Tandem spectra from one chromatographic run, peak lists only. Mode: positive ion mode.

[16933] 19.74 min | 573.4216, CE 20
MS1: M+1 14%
# large, above 25% of base peak
46.0638	573.4208
# small, below 25%
45.0332	85.8952	130.0859	137.0436	159.1151	201.1619	205.0793	207.0576	219.1758	301.0202	339.3646	369.3505	449.4413	455.3386	465.3877	465.4215	466.4238	546.2208	565.1918	571.6926

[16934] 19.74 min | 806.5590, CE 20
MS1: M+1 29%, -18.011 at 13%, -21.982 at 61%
# large, above 25% of base peak
146.9815	148.9841	164.9198	184.0708	625.5078	804.5386	806.5526
# small, below 25%
56.0476	124.9985	142.1207	146.1049	188.0652	303.2301	317.2036	370.3747	403.2789	509.3772	551.3275	590.4981	597.4787	599.4923	621.4766	622.4755	626.5765	627.5790	652.5178	687.4410	780.6125

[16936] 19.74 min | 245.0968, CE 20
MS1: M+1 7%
# large, above 25% of base peak
93.0669
# small, below 25%
60.4430	67.4163	99.9354	143.7271	174.4712

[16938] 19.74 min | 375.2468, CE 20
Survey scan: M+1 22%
# large, above 25% of base peak
375.2456
# small, below 25%
40.9615	45.0320	57.0688	76.8723	117.9081	298.1422	315.2634	318.1198	318.1813	332.2904	359.9529	369.3288

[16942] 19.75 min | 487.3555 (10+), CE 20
# large, above 25% of base peak
424.3922	442.4025	443.4094	487.3534
# small, below 25%
44.0587	46.0654	73.0275	76.0260	109.0988	182.1908	226.0782	305.1552	394.3564	409.3626	424.4206	425.3940	426.4035	444.2623	489.3430	490.1490

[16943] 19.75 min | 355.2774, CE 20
# large, above 25% of base peak
44.0496	58.0658	355.2742
# small, below 25%
98.9839	145.0619	221.1750	245.1131	300.9330	328.1929	335.7377	343.1919

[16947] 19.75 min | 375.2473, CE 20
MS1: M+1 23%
# large, above 25% of base peak
375.2469
# small, below 25%
41.0389	162.9950	249.1053	255.8234	324.2263	332.1761	332.7263	347.8308

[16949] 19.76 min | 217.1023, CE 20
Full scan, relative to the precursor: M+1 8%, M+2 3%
# large, above 25% of base peak
46.0652	217.1014
# small, below 25%
47.5212	48.3034	66.6814	71.1192	83.3907	153.2990	154.4064

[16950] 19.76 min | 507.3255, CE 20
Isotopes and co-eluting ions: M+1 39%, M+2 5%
# large, above 25% of base peak
125.0585	173.1325	462.4189	507.3238
# small, below 25%
55.0532	98.8948	134.8832	135.0435	191.1792	229.1937	327.2218	438.3223	495.4797	505.4193

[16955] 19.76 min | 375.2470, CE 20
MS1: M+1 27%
# large, above 25% of base peak
375.2474
# small, below 25%
85.1043	198.1233	221.0750	249.1060	317.1708	334.1958

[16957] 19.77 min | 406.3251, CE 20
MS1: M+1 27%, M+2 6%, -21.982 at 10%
# large, above 25% of base peak
46.0653	46.0706	208.1108	263.1480	326.1656	351.1418	360.3187	361.3291	406.3306
# small, below 25%
102.1377	217.0571	222.8706

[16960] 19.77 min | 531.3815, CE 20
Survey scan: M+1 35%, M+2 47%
# large, above 25% of base peak
531.3792
# small, below 25%
60.0439	159.0378	259.8792	323.1236	361.1881	411.3080	470.3681	505.4654

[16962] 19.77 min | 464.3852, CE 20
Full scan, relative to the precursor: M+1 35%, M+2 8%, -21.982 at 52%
# large, above 25% of base peak
464.3845
# small, below 25%
111.0380	141.1255	186.0446	206.1500	327.7512	337.1989	352.1349	378.1897	458.0391	461.3239

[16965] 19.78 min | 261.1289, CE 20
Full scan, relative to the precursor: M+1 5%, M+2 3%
# large, above 25% of base peak
261.1287
# small, below 25%
89.0495	101.9471	115.9976	118.1335	146.0943	222.1204	245.1396

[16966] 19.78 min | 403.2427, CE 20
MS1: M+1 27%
# large, above 25% of base peak
219.0064	283.2617	360.3233	403.2404
# small, below 25%
73.1079	78.0092	164.9596	167.0735	169.1520	187.1026	237.0484	301.1293	325.1551	338.1380	383.0032

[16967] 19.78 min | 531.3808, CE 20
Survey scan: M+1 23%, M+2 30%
# large, above 25% of base peak
531.3808
# small, below 25%
163.7944	195.9945	240.1190	278.1900	289.2054	292.2330	341.0054	341.6907	376.0770	381.1660	429.8277	464.3852	515.3483	520.7599	526.6298	529.4538

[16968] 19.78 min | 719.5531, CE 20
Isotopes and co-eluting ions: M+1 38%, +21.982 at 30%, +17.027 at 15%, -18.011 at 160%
# large, above 25% of base peak
59.0608	60.0804	349.1949	351.2105	383.1367	495.2634	717.5339	719.5475
# small, below 25%
161.1299	301.2159	333.2007	349.2268	350.2004	352.1202	352.2040	369.3565	439.1946	502.4448	505.0051	549.3365	551.3231	563.4388	587.4767	607.3858	631.4679	690.5468	717.5115	717.5670

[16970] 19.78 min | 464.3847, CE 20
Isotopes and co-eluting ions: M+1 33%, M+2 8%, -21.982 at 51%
# large, above 25% of base peak
464.3847
# small, below 25%
40.9605

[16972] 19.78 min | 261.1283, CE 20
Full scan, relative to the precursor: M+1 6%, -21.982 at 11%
# large, above 25% of base peak
261.1271
# small, below 25%
40.6232	70.2629	73.7301	93.8467	118.4754	207.0898

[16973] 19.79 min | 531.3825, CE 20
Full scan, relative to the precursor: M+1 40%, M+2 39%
# large, above 25% of base peak
531.3818
# small, below 25%
46.0678	102.0903	144.9352	215.7923	219.8633	308.1685	314.8762	430.9689	433.9007	455.4121	465.3867	473.3863

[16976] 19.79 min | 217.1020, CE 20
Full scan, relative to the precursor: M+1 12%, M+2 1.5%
# large, above 25% of base peak
47.7642	106.4650	132.4953	141.6843	180.8184

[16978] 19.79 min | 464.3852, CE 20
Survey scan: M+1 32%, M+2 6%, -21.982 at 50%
# large, above 25% of base peak
464.3850
# small, below 25%
149.0249	278.0228	434.2550	445.3583	450.5523	451.3826

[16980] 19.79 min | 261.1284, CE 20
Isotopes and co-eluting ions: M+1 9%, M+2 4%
# large, above 25% of base peak
261.1281
# small, below 25%
66.2253	80.1335	188.0109	224.5020	255.8435

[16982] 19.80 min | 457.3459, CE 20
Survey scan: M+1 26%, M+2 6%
# large, above 25% of base peak
457.3465
# small, below 25%
46.0658	72.0885	119.9684	174.0911	228.7610	240.2773	273.0265	276.0007	278.2928	280.8840	331.3574	337.2085	351.3213	388.8015	405.6980	419.1353

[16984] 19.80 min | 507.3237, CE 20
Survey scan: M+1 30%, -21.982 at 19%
# large, above 25% of base peak
46.0646	507.3259
# small, below 25%
51.9652	74.9034	126.0341	127.0368	230.2469	340.2135	349.4331	423.2193	458.1464

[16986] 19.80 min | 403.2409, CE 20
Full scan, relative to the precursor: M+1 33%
# large, above 25% of base peak
403.2414
# small, below 25%
46.0654	58.0738	81.0693	85.0408	138.1095	253.8964	322.1398	325.1555	362.9136	372.0765

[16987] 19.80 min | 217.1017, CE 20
# large, above 25% of base peak
217.1022
# small, below 25%
93.8954	97.9343	142.0213	195.0890

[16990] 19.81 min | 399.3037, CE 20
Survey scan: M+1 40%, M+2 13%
# large, above 25% of base peak
46.0656	399.3040
# small, below 25%
149.0223	238.9561	243.0732	274.9781	318.9976	320.1225	333.7880	379.1945

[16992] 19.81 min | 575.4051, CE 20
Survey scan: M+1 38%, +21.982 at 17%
# large, above 25% of base peak
575.4082
# small, below 25%
60.0443	201.1642	205.0813	207.0621	209.0753	222.7650	269.2226	314.2718	343.0808	393.1993	400.2246	442.4020	464.3871	509.3874	573.4142	573.4750

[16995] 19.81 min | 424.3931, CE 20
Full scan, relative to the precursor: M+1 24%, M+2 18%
# large, above 25% of base peak
424.3910
# small, below 25%
41.0390	43.0539	43.0597	57.0702	109.9161	127.0720	129.8564	246.2809	266.2834	275.8492	305.0312	317.1953	337.8606	352.2475	357.1364	359.3628	373.3449	391.1107	403.9334

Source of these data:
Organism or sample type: Homo sapiens
MS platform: Bruker TIMS tof MS
Preparation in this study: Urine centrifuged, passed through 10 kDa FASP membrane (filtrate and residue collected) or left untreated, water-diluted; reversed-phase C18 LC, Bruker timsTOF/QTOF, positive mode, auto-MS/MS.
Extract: FASP residue (concentrate)
Material: urine
Sample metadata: chromatography: Reversed phase; Bruker Intensity Solo 1.8 C18-2 (2.1 × 100 mm 1.8 μm 90 Å)
Dataset: Evaluation of FASP protocol for a mass spectrometry based multiomics analysis of urine sample
